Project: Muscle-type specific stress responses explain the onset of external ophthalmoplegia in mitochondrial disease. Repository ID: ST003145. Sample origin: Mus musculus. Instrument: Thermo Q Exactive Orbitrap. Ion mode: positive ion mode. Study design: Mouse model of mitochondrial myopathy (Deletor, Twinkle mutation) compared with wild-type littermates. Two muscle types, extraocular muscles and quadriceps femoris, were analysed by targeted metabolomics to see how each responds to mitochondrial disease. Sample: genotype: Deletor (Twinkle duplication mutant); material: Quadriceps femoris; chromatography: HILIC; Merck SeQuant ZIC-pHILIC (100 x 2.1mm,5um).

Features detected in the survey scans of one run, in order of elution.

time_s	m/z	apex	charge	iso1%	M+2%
336	311.023	2.2e6	-	-	-
336	302.126	1.5e6	-	-	-
336	138.084	1.3e6	1	11	-
336	71.049	1.3e6	1	5	-
336	227.139	9.1e5	-	-	-
336	160.097	8.9e5	-	-	-
336	280.144	8.2e5	-	-	-
336	373.023	6.5e5	1	14	-
336	295.137	6.5e5	-	-	-
336	395.005	5.2e5	-	-	-
336	329.033	4.3e5	-	-	-
336	135.003	4.0e5	-	-	-
336	263.130	3.8e5	-	-	-
336	261.121	3.7e5	-	-	-
336	265.027	3.6e5	-	-	-
336	181.045	3.6e5	-	-	-
336	200.090	3.2e5	-	-	-
336	305.015	2.9e5	-	-	-
336	89.060	2.8e5	-	-	-
336	186.093	2.7e5	1	23	-
336	139.098	2.6e5	-	-	-
336	216.067	2.6e5	-	-	-
336	245.077	2.2e5	-	-	-
336	286.077	2.0e5	-	-	-
336	201.052	1.9e5	-	-	-
336	257.080	1.7e5	-	-	-
336	200.237	1.5e5	-	-	-
336	157.097	1.5e5	-	-	-
336	80.050	1.5e5	-	-	-
336	478.987	1.5e5	-	-	-
336	137.086	1.4e5	-	-	-
336	259.202	1.4e5	-	-	-
336	245.119	1.3e5	-	-	-
336	321.192	1.2e5	-	-	-
337	137.075	1.7e5	-	-	-
337	175.037	1.5e5	-	-	-
337	258.100	1.3e5	-	-	-
339	291.056	2.9e5	-	-	-
340	251.129	2.5e5	-	-	-
341	372.187	1.7e5	-	-	-
341	253.144	1.6e5	-	-	-
343	137.046	1.2e6	-	-	-
343	128.958	1.5e5	-	-	-
344	254.141	5.5e5	-	-	-
344	165.076	1.9e5	-	-	-
345	229.139	1.4e5	-	-	-
346	259.096	3.9e5	1	13	-
346	237.114	3.7e5	-	-	-
346	187.058	2.8e5	-	-	-
346	191.085	1.8e5	-	-	-
347	290.884	3.2e5	-	-	-
347	334.874	1.5e5	-	-	-
348	329.227	4.3e5	-	-	-
348	312.892	1.7e5	-	-	-
350	156.985	4.3e5	-	-	-
350	85.028	1.9e5	-	-	-
351	138.043	1.6e6	-	-	-
351	265.130	1.4e6	1	10	-
351	59.061	1.1e6	-	-	-
351	88.076	6.9e5	-	-	-
351	250.892	5.6e5	-	-	-
351	72.081	4.3e5	-	-	-
351	162.076	3.0e5	-	-	-
351	84.911	2.4e5	-	-	-
351	95.060	2.0e5	-	-	-
351	112.087	1.9e5	-	-	-
351	225.054	1.6e5	-	-	-
352	328.223	2.4e6	-	-	-
352	255.140	7.2e5	2	24	-
352	267.120	2.6e5	-	-	-
352	310.132	2.6e5	-	-	-
352	239.103	2.4e5	-	-	-
352	129.957	2.4e5	-	-	-
352	264.170	1.9e5	-	-	-
352	271.140	1.8e5	-	-	-
352	240.143	1.7e5	-	-	-
352	332.114	1.4e5	-	-	-
353	130.050	8.2e5	-	-	-
353	201.124	3.1e5	-	-	-
353	291.107	2.0e5	-	-	-
353	509.272	1.6e5	-	-	-
354	137.035	5.9e5	-	-	-
354	308.956	3.4e5	-	-	-
354	370.956	2.2e5	-	-	-
354	312.167	2.1e5	-	-	-
354	330.060	2.1e5	-	-	-
354	227.114	2.0e5	-	-	-
354	158.081	1.9e5	-	-	-
354	156.077	1.2e5	-	-	-
354	212.090	1.2e5	-	-	-
355	104.071	2.0e6	-	-	-
355	82.053	2.0e6	-	-	-
355	137.002	9.6e5	-	-	-
355	137.088	8.5e5	-	-	-
355	348.975	5.3e5	-	-	-
355	85.028	4.3e5	-	-	-
355	217.119	3.7e5	-	-	-
355	70.065	2.7e5	-	-	-
355	217.107	2.7e5	-	-	-
355	138.030	2.6e5	-	-	-
